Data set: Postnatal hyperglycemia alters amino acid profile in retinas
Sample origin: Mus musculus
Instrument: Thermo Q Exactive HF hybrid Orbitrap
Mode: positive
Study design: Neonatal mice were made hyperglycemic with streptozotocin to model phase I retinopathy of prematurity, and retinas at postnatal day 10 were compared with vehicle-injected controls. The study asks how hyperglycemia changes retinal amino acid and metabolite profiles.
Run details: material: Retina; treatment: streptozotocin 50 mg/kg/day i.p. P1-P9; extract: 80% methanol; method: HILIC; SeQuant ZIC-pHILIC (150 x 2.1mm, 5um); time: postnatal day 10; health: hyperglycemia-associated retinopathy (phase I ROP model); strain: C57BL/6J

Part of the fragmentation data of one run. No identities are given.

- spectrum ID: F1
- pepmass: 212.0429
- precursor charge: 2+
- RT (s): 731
	58.066|96
	59.050|17
	70.066|9
	72.082|79
	88.076|20
	90.056|100
	90.092|60
	114.067|95
	122.996|20
	123.011|49
	123.980|23
	168.069|14
	194.032|16
	195.016|19
	212.046|98
	215.747|14
END

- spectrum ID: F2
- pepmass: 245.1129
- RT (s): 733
	60.082|1
	70.066|100
	86.097|6
	95.025|1
	97.028|1
	112.051|38
	125.000|3
	148.060|2
	184.073|17
	216.075|5
	245.113|57
END

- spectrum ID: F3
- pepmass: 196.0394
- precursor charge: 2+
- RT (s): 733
	51.624|2
	59.829|2
	61.002|34
	89.037|21
	90.001|12
	103.026|23
	108.011|8
	138.461|2
	149.031|17
	150.034|100
	178.017|3
	196.040|15
	214.570|17
END

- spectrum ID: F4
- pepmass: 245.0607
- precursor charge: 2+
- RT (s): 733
	60.082|1
	70.066|100
	71.074|2
	86.097|6
	95.024|3
	98.985|2
	112.051|40
	125.000|3
	148.061|2
	184.073|20
	214.569|5
	227.103|1
	264.040|13
END

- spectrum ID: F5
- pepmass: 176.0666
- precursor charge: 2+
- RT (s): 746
	60.056|2
	70.029|2
	70.066|82
	71.050|2
	74.025|3
	86.061|2
	88.040|9
	97.076|1
	112.051|2
	113.071|33
	114.055|6
	115.087|14
	116.034|2
	116.071|5
	130.098|2
	131.046|4
	134.045|6
	141.066|2
	158.056|2
	159.077|100
	176.067|23
END

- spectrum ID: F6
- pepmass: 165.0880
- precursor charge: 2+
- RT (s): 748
	60.057|4
	60.248|1
	67.706|2
	73.061|2
	78.266|2
	86.415|1
	87.053|2
	88.061|5
	89.069|17
	100.056|11
	102.072|7
	117.302|1
	118.080|100
	156.470|1
	165.088|36
END

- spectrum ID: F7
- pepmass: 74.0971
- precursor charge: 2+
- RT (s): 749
	55.404|1
	56.050|1
	57.071|1
	74.097|100
	85.310|1
END

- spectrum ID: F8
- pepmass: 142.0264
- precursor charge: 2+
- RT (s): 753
	53.187|87
	56.045|69
	66.216|80
	68.893|85
	83.276|70
	89.314|84
	90.624|76
	130.719|82
	133.836|69
	142.025|100
	156.889|85
END

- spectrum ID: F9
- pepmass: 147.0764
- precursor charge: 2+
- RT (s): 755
	56.050|6
	64.928|13
	64.987|4
	67.824|4
	71.411|4
	79.514|5
	84.045|100
	123.965|23
	126.735|4
	130.050|62
END

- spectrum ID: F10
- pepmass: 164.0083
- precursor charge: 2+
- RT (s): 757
	51.290|4
	55.387|3
	57.185|3
	65.966|3
	72.942|3
	78.266|3
	85.705|3
	100.528|4
	102.056|4
	117.075|6
	120.966|100
	164.008|9
END

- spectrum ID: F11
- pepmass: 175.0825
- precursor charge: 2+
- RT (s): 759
	53.003|1
	60.056|100
	70.029|12
	71.014|2
	74.024|5
	87.056|34
	98.024|5
	98.035|2
	99.008|6
	112.051|8
	113.034|1
	115.050|6
	116.035|12
	116.044|2
	129.077|1
	130.061|3
	133.061|9
	140.045|3
	155.811|1
	157.072|5
	158.056|28
	175.083|55
END

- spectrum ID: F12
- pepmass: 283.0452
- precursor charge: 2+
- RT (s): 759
	142.026|100
	213.730|2
	213.756|4
	283.047|1
END

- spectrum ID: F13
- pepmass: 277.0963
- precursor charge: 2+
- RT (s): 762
	56.050|2
	58.996|1
	69.058|2
	70.066|100
	72.082|2
	84.081|24
	96.082|2
	97.089|4
	112.087|41
	114.103|1
	130.069|6
	130.086|7
	172.090|1
	189.117|6
	213.124|10
	213.858|8
	233.108|3
	259.129|6
	277.097|19
END

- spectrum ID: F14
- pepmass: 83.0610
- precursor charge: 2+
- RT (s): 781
	59.339|46
	67.458|50
	83.061|100
	89.200|55
	100.527|60
END

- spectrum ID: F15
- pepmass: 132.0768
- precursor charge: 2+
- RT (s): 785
	78.975|2
	79.280|2
	86.061|4
	90.056|100
	115.050|2
	132.077|64
	133.836|3
END

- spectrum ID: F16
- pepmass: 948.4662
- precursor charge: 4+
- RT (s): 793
	56.050|4
	60.045|5
	70.029|3
	70.066|14
	72.081|16
	74.061|3
	84.045|11
	84.081|38
	86.097|6
	88.040|25
	102.055|7
	112.040|6
	129.102|12
	130.050|3
	133.061|3
	227.066|7
	288.117|3
	316.114|13
	387.150|8
	700.256|3
	948.454|100
	2409.239|3
END

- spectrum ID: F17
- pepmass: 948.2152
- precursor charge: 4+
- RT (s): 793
	56.050|5
	60.045|10
	70.029|6
	70.066|17
	72.082|20
	74.061|5
	84.045|13
	84.081|52
	86.097|8
	88.040|36
	102.055|6
	112.040|10
	126.055|6
	129.103|14
	133.061|5
	227.067|11
	245.077|6
	316.114|22
	317.116|4
	387.152|11
	700.318|5
	948.205|100
END

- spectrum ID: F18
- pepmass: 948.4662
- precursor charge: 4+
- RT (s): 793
	56.050|6
	60.045|5
	70.029|3
	70.066|14
	72.082|19
	74.061|5
	84.045|12
	84.081|38
	85.084|3
	86.097|6
	88.040|28
	102.055|7
	112.040|7
	129.102|10
	227.066|6
	288.120|3
	303.308|5
	316.115|17
	387.152|7
	700.416|7
	948.457|100
	2491.489|3
END

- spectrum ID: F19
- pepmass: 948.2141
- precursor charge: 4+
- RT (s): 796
	55.055|5
	56.050|6
	60.045|8
	70.029|4
	70.066|16
	72.081|22
	74.061|6
	84.045|13
	84.081|50
	86.097|7
	87.056|5
	88.040|38
	102.055|7
	112.039|8
	129.103|17
	133.061|5
	227.066|12
	303.302|4
	316.114|19
	387.151|11
	700.719|5
	948.203|100
END

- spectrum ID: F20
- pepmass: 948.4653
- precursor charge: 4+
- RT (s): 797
	56.050|5
	60.045|6
	70.066|14
	72.082|17
	74.061|3
	84.045|12
	84.081|36
	86.097|6
	88.040|32
	102.055|6
	112.040|6
	129.102|11
	133.061|3
	227.066|8
	288.119|5
	316.114|17
	317.117|4
	387.152|8
	700.842|4
	948.455|100
	2408.897|4
	3479.023|3
END

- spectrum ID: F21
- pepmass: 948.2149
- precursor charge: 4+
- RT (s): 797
	56.050|5
	60.045|7
	70.029|3
	70.066|14
	72.082|18
	74.061|6
	84.045|13
	84.081|41
	86.097|5
	88.040|27
	102.055|6
	112.039|7
	129.103|13
	133.060|4
	227.066|9
	245.077|3
	288.120|3
	301.150|4
	316.114|18
	387.150|8
	700.777|4
	948.203|100
END

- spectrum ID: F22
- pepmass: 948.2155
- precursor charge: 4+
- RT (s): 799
	56.050|6
	60.045|7
	70.066|19
	72.082|24
	74.061|5
	84.045|15
	84.081|51
	86.097|11
	88.040|44
	102.055|8
	112.039|9
	126.055|4
	129.103|16
	227.067|11
	245.077|4
	288.118|6
	303.355|9
	316.114|23
	387.150|14
	700.923|5
	701.059|4
	948.203|100
END

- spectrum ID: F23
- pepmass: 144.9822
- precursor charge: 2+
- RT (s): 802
	56.549|3
	60.667|3
	62.930|48
	63.895|3
	77.105|3
	77.183|3
	88.621|3
	89.938|3
	100.528|4
	103.955|3
	105.258|3
	121.966|100
	144.982|12
	157.087|4
END

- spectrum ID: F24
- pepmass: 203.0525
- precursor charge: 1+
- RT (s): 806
	50.900|4
	59.259|4
	62.658|5
	170.283|5
	203.053|100
END

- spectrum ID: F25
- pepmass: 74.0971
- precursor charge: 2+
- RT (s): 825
	57.113|1
	65.111|1
	74.097|100
	88.355|1
	90.738|1
END

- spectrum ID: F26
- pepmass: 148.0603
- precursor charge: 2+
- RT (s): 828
	51.848|3
	54.848|3
	56.050|11
	84.045|100
	100.902|4
	102.055|24
	111.005|3
	130.050|22
	148.061|5
END

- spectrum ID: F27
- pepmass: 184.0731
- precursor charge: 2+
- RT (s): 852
	57.925|1
	58.066|1
	60.082|7
	62.180|1
	71.074|11
	83.116|2
	86.097|38
	88.356|2
	98.985|14
	115.137|2
	125.000|16
	133.846|2
	158.739|2
	184.073|100
	186.941|2
	203.463|1
END

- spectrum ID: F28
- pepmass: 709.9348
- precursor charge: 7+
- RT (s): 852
	56.050|4
	60.045|6
	70.066|13
	84.045|7
	84.081|26
	86.097|3
	88.040|2
	102.055|3
	106.050|5
	129.103|12
	700.188|2
	703.366|1
	703.502|2
	705.644|1
	707.353|2
	707.500|2
	707.641|2
	707.928|2
	709.929|100
	810.578|1
	2408.633|1
	3982.051|1
END

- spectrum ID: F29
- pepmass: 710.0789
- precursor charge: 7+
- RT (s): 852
	56.050|3
	60.045|4
	70.066|10
	84.045|6
	84.081|24
	86.097|3
	88.040|2
	102.055|2
	106.050|3
	129.102|10
	226.121|1
	661.541|1
	700.100|1
	701.927|1
	703.797|1
	707.367|1
	707.500|2
	707.644|2
	707.786|2
	710.075|100
	810.896|1
	1413.704|1
END

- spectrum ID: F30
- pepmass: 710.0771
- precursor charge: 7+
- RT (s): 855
	56.050|3
	60.045|4
	70.066|12
	84.045|8
	84.081|27
	86.097|4
	88.040|2
	102.055|2
	106.050|5
	120.081|1
	129.102|10
	141.104|1
	226.118|1
	690.926|1
	703.656|2
	707.364|1
	707.642|1
	707.925|1
	710.074|100
	810.748|1
	2964.895|1
	3928.121|1
END
